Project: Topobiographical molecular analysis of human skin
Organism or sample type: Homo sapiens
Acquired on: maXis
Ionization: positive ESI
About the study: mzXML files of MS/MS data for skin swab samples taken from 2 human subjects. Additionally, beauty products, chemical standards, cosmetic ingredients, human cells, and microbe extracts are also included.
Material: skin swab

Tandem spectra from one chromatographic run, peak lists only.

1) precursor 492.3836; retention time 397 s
133.086;0.120
177.111;0.073
199.124;0.060
243.154;0.056
262.125;0.055
384.233;0.079
385.242;0.047
392.747;0.175
393.249;0.089
393.754;0.060
395.225;0.105
475.330;0.050
483.848;1.000
484.351;0.475
484.853;0.169
486.326;0.406
486.824;0.211
487.331;0.049

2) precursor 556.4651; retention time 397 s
133.085;0.256
134.088;0.040
169.195;0.061
177.112;0.182
213.222;0.067
221.138;0.136
257.247;0.126
258.252;0.042
271.263;0.044
301.273;0.175
371.228;0.208
372.230;0.067
539.416;1.000
540.418;0.296
541.420;0.054
549.889;0.048
553.432;0.062
554.427;0.060

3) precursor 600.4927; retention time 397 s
133.086;0.541
169.195;0.109
177.110;0.262
221.135;0.194
257.249;0.159
265.160;0.159
301.278;0.247
315.283;0.109
316.288;0.118
365.137;0.280
366.140;0.118
415.255;0.238
416.268;0.106
583.440;1.000
584.443;0.306
585.440;0.129
594.414;0.121
597.459;0.162

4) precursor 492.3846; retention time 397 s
133.086;0.170
177.112;0.100
188.102;0.090
232.130;0.129
384.234;0.104
384.732;0.110
392.751;0.161
393.745;0.102
394.253;0.102
395.224;0.214
395.730;0.092
483.849;1.000
484.350;0.485
484.849;0.175
486.325;0.472
486.829;0.253
489.321;0.119
489.365;0.100

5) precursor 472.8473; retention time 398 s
102.066;0.118
133.085;0.189
177.111;0.145
199.125;0.108
221.135;0.186
362.221;0.232
362.721;0.145
370.735;0.307
371.240;0.114
373.213;0.384
384.231;0.250
461.837;1.000
462.339;0.492
462.837;0.240
464.314;0.892
464.814;0.303
470.348;0.504
470.853;0.385

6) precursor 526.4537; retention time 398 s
133.085;0.170
161.118;0.025
177.112;0.115
183.206;0.045
221.138;0.084
271.264;0.076
272.271;0.031
283.172;0.035
299.193;0.033
315.288;0.104
327.201;0.407
328.203;0.126
428.267;0.029
465.375;0.026
509.405;1.000
510.405;0.326
511.407;0.076
512.408;0.027

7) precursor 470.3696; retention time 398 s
133.085;0.161
177.110;0.082
199.121;0.077
283.175;0.120
362.221;0.065
370.735;0.302
371.237;0.089
373.214;0.147
451.364;0.406
452.365;0.193
453.312;0.132
461.838;1.000
462.338;0.680
462.833;0.218
464.314;0.402
464.818;0.260
465.313;0.065
468.387;0.686

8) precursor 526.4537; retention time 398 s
117.092;0.028
133.086;0.166
177.111;0.161
183.212;0.037
221.138;0.062
227.238;0.039
239.147;0.033
265.168;0.027
271.265;0.055
283.176;0.036
315.289;0.059
316.293;0.033
327.201;0.386
328.206;0.063
509.405;1.000
510.407;0.392
511.407;0.092
512.409;0.035

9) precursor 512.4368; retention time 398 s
133.086;0.379
177.112;0.127
213.221;0.047
221.136;0.144
257.248;0.119
265.161;0.049
301.271;0.167
302.282;0.056
309.187;0.041
327.202;0.260
328.204;0.043
406.246;0.047
414.752;0.074
415.276;0.043
495.389;1.000
496.390;0.253
497.385;0.062
509.408;0.049

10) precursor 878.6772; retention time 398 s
103.081;0.182
131.075;0.153
133.085;0.324
167.086;0.206
177.107;0.153
205.094;0.194
265.165;0.253
272.259;0.153
283.250;0.153
315.292;0.194
355.230;0.159
360.035;0.159
427.170;0.159
742.342;0.176
781.525;0.265
861.616;1.000
862.611;0.271
863.606;0.271

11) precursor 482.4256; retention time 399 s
127.150;0.039
133.085;0.209
155.100;0.034
177.113;0.088
178.113;0.030
221.141;0.060
222.144;0.037
239.153;0.040
265.161;0.041
271.264;0.096
283.175;0.562
284.178;0.103
315.287;0.046
421.354;0.043
465.379;1.000
466.380;0.308
467.382;0.062
468.386;0.035

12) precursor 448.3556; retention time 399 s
133.085;0.121
177.112;0.146
283.173;0.121
340.209;0.338
340.712;0.117
348.723;0.333
349.220;0.151
351.200;0.353
351.700;0.144
431.310;0.227
431.814;0.174
439.823;1.000
440.326;0.575
440.824;0.183
441.326;0.130
442.301;0.871
442.805;0.208
446.345;0.117

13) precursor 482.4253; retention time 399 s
127.147;0.025
133.086;0.155
177.112;0.118
183.212;0.028
195.125;0.026
221.137;0.047
227.235;0.042
239.152;0.023
265.164;0.020
271.263;0.060
283.175;0.397
284.177;0.064
285.178;0.024
315.288;0.036
384.235;0.021
465.378;1.000
466.381;0.205
467.378;0.039

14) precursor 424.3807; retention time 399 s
113.130;0.029
133.086;0.201
134.091;0.035
169.193;0.041
177.111;0.100
199.126;0.039
213.222;0.040
221.138;0.067
239.148;0.366
240.156;0.096
241.151;0.060
257.247;0.081
296.187;0.035
301.276;0.031
363.314;0.045
407.335;1.000
408.340;0.220
409.342;0.063

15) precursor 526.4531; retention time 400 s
113.134;0.034
133.086;0.161
177.111;0.145
183.209;0.038
221.137;0.096
227.236;0.039
239.151;0.042
244.150;0.038
265.162;0.064
271.261;0.120
283.177;0.056
309.190;0.038
315.288;0.108
327.202;0.446
328.206;0.071
509.405;1.000
510.409;0.389
511.409;0.064

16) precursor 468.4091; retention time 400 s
117.093;0.088
133.085;0.410
177.111;0.224
221.140;0.080
243.150;0.091
257.245;0.257
271.266;0.080
283.175;0.452
284.177;0.117
301.271;0.104
362.221;0.141
362.733;0.149
371.233;0.071
451.361;1.000
452.367;0.182
453.366;0.093
461.836;0.074
466.379;0.114

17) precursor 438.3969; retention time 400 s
133.086;0.217
134.089;0.039
151.094;0.036
177.110;0.097
179.115;0.034
183.212;0.060
199.121;0.052
221.138;0.062
239.149;0.736
240.154;0.163
265.162;0.036
271.267;0.106
315.291;0.076
340.213;0.036
417.252;0.040
421.351;1.000
422.355;0.250
423.358;0.062

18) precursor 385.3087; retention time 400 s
102.066;0.339
124.078;0.403
127.005;0.371
131.068;0.339
133.086;1.000
142.997;0.419
145.016;0.629
155.098;0.371
177.112;0.694
178.119;0.387
207.012;0.355
207.070;0.371
239.166;0.371
277.971;0.387
285.158;0.355
323.184;0.484
327.204;0.452
382.920;0.435

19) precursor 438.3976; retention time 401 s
126.839;0.034
133.087;0.128
134.089;0.036
151.096;0.053
155.097;0.051
177.112;0.136
195.124;0.046
221.138;0.035
239.149;1.000
240.150;0.106
271.265;0.060
315.286;0.036
340.206;0.075
377.336;0.039
406.256;0.054
421.352;0.801
422.355;0.233
423.354;0.076

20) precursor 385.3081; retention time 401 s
100.991;0.200
102.065;0.255
103.075;0.227
111.077;0.218
124.075;0.346
126.041;0.200
133.085;1.000
155.108;0.200
189.042;0.200
191.797;0.309
199.130;0.200
209.091;0.209
221.135;0.255
274.168;0.227
277.093;0.209
323.185;0.209
327.204;0.236
361.233;0.218

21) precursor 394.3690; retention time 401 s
113.135;0.066
133.084;0.244
134.086;0.048
141.164;0.079
147.116;0.059
177.113;0.070
185.139;0.049
195.122;0.773
196.123;0.143
202.958;0.057
221.137;0.051
221.203;0.055
271.254;0.064
315.286;0.082
327.210;0.081
377.327;1.000
378.327;0.249
379.329;0.081

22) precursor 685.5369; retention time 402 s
113.131;0.202
133.087;1.000
135.097;0.190
161.117;0.159
177.111;0.658
183.211;0.375
221.137;0.585
265.165;0.251
271.264;0.438
272.267;0.202
309.190;0.337
315.289;0.395
316.293;0.150
353.218;0.257
465.379;0.196
503.311;0.531
504.312;0.167
597.469;0.161

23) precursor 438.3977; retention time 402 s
113.130;0.038
128.150;0.054
133.087;0.514
177.113;0.102
183.211;0.086
221.133;0.042
227.240;0.052
239.148;0.905
240.152;0.194
243.150;0.037
265.158;0.034
271.262;0.037
315.284;0.090
318.707;0.034
377.326;0.044
421.352;1.000
422.356;0.325
423.360;0.080

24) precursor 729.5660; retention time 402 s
127.150;0.267
131.068;0.267
133.086;1.000
161.119;0.273
177.114;0.820
183.210;0.446
221.137;0.886
239.145;0.247
311.204;0.287
315.286;0.526
327.204;0.453
353.211;0.267
397.248;0.247
503.310;0.313
547.332;0.500
548.334;0.287
685.494;0.293
725.476;0.287

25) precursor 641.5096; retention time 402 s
133.086;0.625
177.112;0.558
183.208;0.116
221.139;0.290
227.240;0.133
265.163;0.149
271.260;0.231
309.189;0.149
315.288;0.265
325.197;0.899
326.201;0.183
337.104;1.000
338.108;0.330
341.171;0.112
353.214;0.090
441.270;0.095
459.278;0.332
460.279;0.116

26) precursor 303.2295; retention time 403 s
89.021;0.054
99.002;0.019
105.069;0.021
113.056;0.019
117.017;0.031
144.833;0.022
145.087;1.000
146.089;0.113
155.071;0.021
159.139;0.021
173.082;0.047
173.112;0.019
176.089;0.021
191.090;0.043
201.148;0.158
201.192;0.023
202.154;0.039
211.022;0.018

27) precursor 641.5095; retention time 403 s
133.085;0.320
134.087;0.122
177.111;0.515
183.209;0.070
221.137;0.184
223.151;0.073
265.165;0.147
283.175;0.070
309.191;0.100
315.289;0.124
325.198;1.000
326.201;0.171
337.104;0.730
338.108;0.132
339.115;0.100
341.175;0.274
459.279;0.382
460.283;0.158

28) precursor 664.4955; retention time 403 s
103.073;0.039
105.033;0.058
129.070;0.039
163.078;0.161
239.133;0.038
268.170;0.038
303.210;0.069
304.217;0.049
325.198;0.855
326.199;0.159
349.159;0.048
365.137;1.000
366.139;0.184
406.854;0.039
643.498;0.065
644.487;0.061
660.511;0.092
661.517;0.094

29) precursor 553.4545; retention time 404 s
113.134;0.120
117.089;0.178
127.146;0.241
133.085;0.751
134.089;0.115
177.112;0.471
183.211;0.314
221.138;0.314
227.238;0.113
239.149;0.126
265.164;0.228
271.260;0.196
272.264;0.113
315.293;0.178
327.204;0.113
359.312;0.113
371.228;1.000
372.228;0.225

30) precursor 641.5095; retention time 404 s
117.088;0.261
131.069;0.236
133.086;0.752
177.112;0.987
183.208;0.535
221.139;0.255
265.167;0.287
267.181;0.280
271.261;0.554
279.113;0.287
325.198;0.930
337.107;0.943
338.107;0.268
459.280;1.000
460.286;0.363
597.451;0.280
623.420;0.293
638.414;0.242

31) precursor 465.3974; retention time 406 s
113.132;0.054
127.147;0.041
127.957;0.044
133.085;0.443
134.090;0.041
151.097;0.052
165.128;0.038
177.113;0.354
183.209;0.134
195.121;0.134
221.134;0.087
239.151;0.105
257.143;0.039
265.162;0.077
271.261;0.166
283.175;1.000
284.179;0.203
315.283;0.080

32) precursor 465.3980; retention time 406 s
117.092;0.065
119.081;0.044
125.131;0.045
127.153;0.069
133.087;0.492
134.088;0.057
177.112;0.419
178.118;0.045
179.003;0.045
195.123;0.132
221.136;0.109
227.235;0.054
239.147;0.099
271.262;0.062
283.176;1.000
284.174;0.161
315.293;0.069
421.355;0.097

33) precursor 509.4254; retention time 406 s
117.087;0.116
121.101;0.119
133.086;0.967
134.090;0.166
177.113;0.481
183.212;0.318
221.139;0.285
227.239;0.184
239.147;0.116
265.167;0.128
271.267;0.166
283.175;0.163
315.287;0.145
327.201;1.000
328.204;0.234
343.162;0.098
449.811;0.089
465.374;0.163

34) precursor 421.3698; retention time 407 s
127.148;0.075
133.085;0.659
141.164;0.075
144.081;0.058
151.099;0.068
177.112;0.263
183.214;0.120
195.121;0.075
221.132;0.051
229.218;0.045
230.157;0.045
239.148;1.000
240.151;0.077
271.264;0.073
274.181;0.049
277.020;0.053
311.166;0.056
376.091;0.047

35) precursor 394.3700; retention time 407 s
95.088;0.013
113.132;0.025
127.147;0.036
133.087;0.137
134.091;0.016
151.096;0.032
152.096;0.017
177.112;0.113
178.118;0.017
183.209;0.051
195.123;1.000
196.127;0.086
197.130;0.021
272.269;0.014
315.292;0.014
377.325;0.564
378.328;0.189
379.333;0.017

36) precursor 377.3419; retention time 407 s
115.009;0.046
117.090;0.034
123.120;0.043
124.994;0.041
129.833;0.036
133.086;0.400
134.086;0.079
141.155;0.038
144.076;0.041
151.095;0.070
152.096;0.036
177.112;0.154
178.117;0.043
195.122;1.000
196.126;0.139
196.158;0.044
297.229;0.043
366.211;0.038

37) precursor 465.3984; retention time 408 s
133.086;0.642
151.093;0.101
166.091;0.067
177.111;0.435
178.115;0.097
183.209;0.120
195.124;0.145
239.147;0.129
271.261;0.094
283.175;1.000
284.180;0.106
315.290;0.103
377.321;0.071
390.340;0.067
400.333;0.074
418.338;0.074
449.326;0.069
463.343;0.078

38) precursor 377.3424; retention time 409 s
107.072;0.046
133.084;0.339
137.093;0.042
151.097;0.183
159.050;0.047
177.113;0.188
183.212;0.047
194.075;0.039
195.122;1.000
196.126;0.144
197.129;0.041
227.151;0.042
251.042;0.039
261.852;0.044
263.111;0.042
271.267;0.044
337.104;0.056
351.697;0.041

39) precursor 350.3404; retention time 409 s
102.010;0.025
111.077;0.029
113.135;0.025
127.145;0.076
133.087;0.210
151.096;1.000
152.101;0.062
178.132;0.025
183.213;0.058
272.265;0.023
285.070;0.026
290.277;0.028
309.226;0.025
325.950;0.025
331.321;0.026
333.296;0.250
334.305;0.042
347.715;0.028

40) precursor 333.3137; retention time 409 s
105.032;0.313
106.037;0.056
111.113;0.058
127.146;0.102
133.088;0.079
134.090;0.061
135.119;0.058
149.059;1.000
150.063;0.225
151.063;0.058
151.097;0.637
152.107;0.061
153.096;0.056
179.997;0.061
233.108;0.070
249.092;0.076
299.696;0.085
314.289;0.064

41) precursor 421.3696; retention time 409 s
125.136;0.073
129.018;0.073
133.086;0.457
134.090;0.125
151.094;0.140
164.000;0.073
177.116;0.180
183.206;0.079
195.120;0.119
206.038;0.076
221.151;0.082
239.149;1.000
240.154;0.137
248.014;0.070
291.193;0.076
316.294;0.073
337.166;0.073
355.181;0.079

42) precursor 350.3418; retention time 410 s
89.058;0.048
96.091;0.044
97.028;0.048
115.956;0.055
127.147;0.055
131.068;0.051
133.087;0.167
136.963;0.048
139.006;0.048
151.096;1.000
152.102;0.139
169.109;0.046
183.208;0.057
190.022;0.048
264.070;0.059
333.297;0.328
334.304;0.110
335.296;0.053

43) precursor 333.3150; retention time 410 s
105.033;0.136
106.037;0.044
107.078;0.053
121.998;0.055
133.086;0.048
139.110;0.044
149.059;1.000
150.062;0.210
151.096;0.101
152.099;0.094
186.136;0.055
263.201;0.044
289.712;0.053
289.905;0.055
310.178;0.046
316.283;0.044
324.143;0.055
331.259;0.046

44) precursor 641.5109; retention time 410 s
117.089;0.192
133.087;0.940
161.117;0.363
177.111;0.538
219.126;0.203
221.138;0.374
227.241;0.324
265.162;0.198
266.162;0.214
271.264;0.231
309.189;0.220
315.290;0.346
327.197;0.203
337.109;0.187
397.242;0.198
459.281;1.000
461.293;0.242
597.444;0.176

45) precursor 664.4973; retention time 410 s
104.066;0.305
133.107;0.253
141.115;0.284
177.109;0.253
277.076;0.274
287.145;0.263
303.141;0.284
325.202;0.589
337.095;0.411
365.131;1.000
555.359;0.263
619.815;0.284
643.501;0.547
649.548;0.274
660.515;0.705
661.422;0.253
661.528;0.821
662.457;0.274

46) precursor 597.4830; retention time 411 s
111.119;0.157
117.090;0.172
133.086;1.000
177.112;0.617
178.118;0.153
183.209;0.556
221.135;0.778
227.236;0.184
239.147;0.203
265.168;0.283
271.262;0.387
309.186;0.264
315.290;0.563
327.204;0.468
371.224;0.184
415.252;0.942
416.252;0.303
553.437;0.249

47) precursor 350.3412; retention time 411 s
99.118;0.066
107.069;0.072
127.151;0.069
133.087;0.137
146.988;0.066
151.097;1.000
151.151;0.075
152.099;0.103
183.210;0.213
198.995;0.078
203.173;0.072
271.252;0.066
303.200;0.066
323.202;0.069
331.260;0.066
333.302;0.328
334.300;0.078
335.300;0.103

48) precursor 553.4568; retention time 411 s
127.149;0.124
133.085;0.558
142.163;0.145
161.118;0.117
177.112;0.445
178.116;0.156
183.209;0.276
184.209;0.170
221.138;0.159
223.147;0.117
239.156;0.117
265.162;0.180
271.263;0.346
283.177;0.134
315.291;0.134
327.197;0.148
371.226;1.000
372.225;0.170

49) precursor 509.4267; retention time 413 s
133.086;0.593
159.098;0.125
175.090;0.166
177.112;0.340
178.117;0.183
183.208;0.158
184.209;0.178
221.137;0.137
222.136;0.166
256.799;0.112
259.047;0.112
271.264;0.195
283.175;0.241
315.287;0.307
316.292;0.162
320.182;0.112
327.202;1.000
328.205;0.199

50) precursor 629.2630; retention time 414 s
105.033;1.000
119.084;0.407
163.069;0.593
221.129;0.356
224.063;0.373
229.151;0.424
299.290;0.390
339.100;0.458
345.239;0.390
393.951;0.373
451.295;0.407
454.339;0.373
455.259;0.390
491.298;0.373
519.235;0.390
626.352;0.508
627.293;0.407
627.333;0.373

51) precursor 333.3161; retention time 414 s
91.056;0.044
105.034;0.333
106.036;0.041
113.130;0.042
125.134;0.041
131.091;0.044
133.089;0.076
145.102;0.046
149.060;1.000
150.064;0.357
151.058;0.064
151.096;0.164
152.098;0.048
167.147;0.044
231.139;0.039
271.207;0.037
285.171;0.042
289.177;0.037

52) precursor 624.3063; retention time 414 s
91.053;0.079
95.088;0.082
105.034;0.079
149.061;0.079
163.074;1.000
164.082;0.161
195.118;0.082
221.119;0.106
265.150;0.079
303.217;0.089
311.061;0.082
337.101;0.308
338.101;0.137
369.129;0.127
429.405;0.086
486.313;0.086
505.306;0.082
624.311;0.110

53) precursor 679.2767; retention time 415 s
100.085;0.036
105.030;0.041
147.099;0.035
199.068;0.032
213.988;0.033
263.182;0.036
265.147;0.044
337.104;0.582
338.107;0.094
339.110;0.059
365.135;1.000
366.138;0.202
367.143;0.041
435.327;0.047
445.289;0.033
635.402;0.037
676.444;0.032
677.484;0.095

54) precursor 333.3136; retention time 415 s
105.034;0.281
105.071;0.052
107.069;0.054
127.147;0.054
133.086;0.113
149.027;0.050
149.060;1.000
149.090;0.052
150.062;0.101
150.858;0.050
151.070;0.054
151.096;0.222
183.210;0.047
215.144;0.047
271.236;0.050
295.200;0.059
315.206;0.052
331.208;0.083

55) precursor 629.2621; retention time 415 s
163.076;0.805
189.159;0.666
212.127;0.639
221.123;0.750
267.275;0.639
295.214;0.694
300.274;0.611
311.257;0.861
323.231;0.639
326.967;0.694
341.194;0.639
349.196;0.611
352.171;0.639
355.279;0.722
469.199;0.777
554.422;0.611
574.423;0.777
627.332;1.000

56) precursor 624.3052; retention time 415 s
105.033;0.308
121.099;0.098
141.110;0.079
147.099;0.076
152.118;0.073
163.075;1.000
164.080;0.128
208.971;0.082
221.122;0.320
337.108;0.281
369.127;0.198
370.134;0.076
427.175;0.085
427.360;0.156
429.351;0.122
431.240;0.079
454.343;0.073
621.466;0.098

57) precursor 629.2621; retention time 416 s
149.063;0.694
163.077;1.000
165.074;0.611
222.085;0.694
261.109;0.639
290.169;0.667
298.186;0.639
305.865;0.861
335.015;0.639
340.889;0.611
409.129;0.917
423.251;0.694
427.365;0.778
431.352;0.806
446.368;0.889
499.228;0.778
581.420;0.750
588.307;0.667

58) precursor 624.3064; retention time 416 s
105.033;0.331
106.035;0.085
163.076;1.000
164.079;0.089
221.117;0.182
222.123;0.059
255.227;0.071
270.163;0.061
311.255;0.087
337.102;0.154
338.105;0.069
369.135;0.077
370.133;0.077
427.179;0.158
427.359;0.069
445.365;0.061
621.447;0.069
622.440;0.067

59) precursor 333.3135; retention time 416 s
105.033;0.231
109.101;0.067
133.083;0.097
137.058;0.060
149.060;1.000
149.112;0.050
150.064;0.142
151.095;0.246
159.002;0.062
163.985;0.052
177.125;0.052
207.035;0.057
221.188;0.060
241.040;0.055
262.222;0.050
273.076;0.052
281.112;0.062
291.162;0.057

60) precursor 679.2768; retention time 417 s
125.987;0.029
164.084;0.027
177.112;0.033
187.148;0.027
237.111;0.029
286.280;0.026
292.160;0.027
326.183;0.028
337.105;0.521
338.107;0.121
353.228;0.040
359.202;0.026
365.137;1.000
366.140;0.235
367.144;0.058
423.312;0.027
658.442;0.028
677.477;0.050
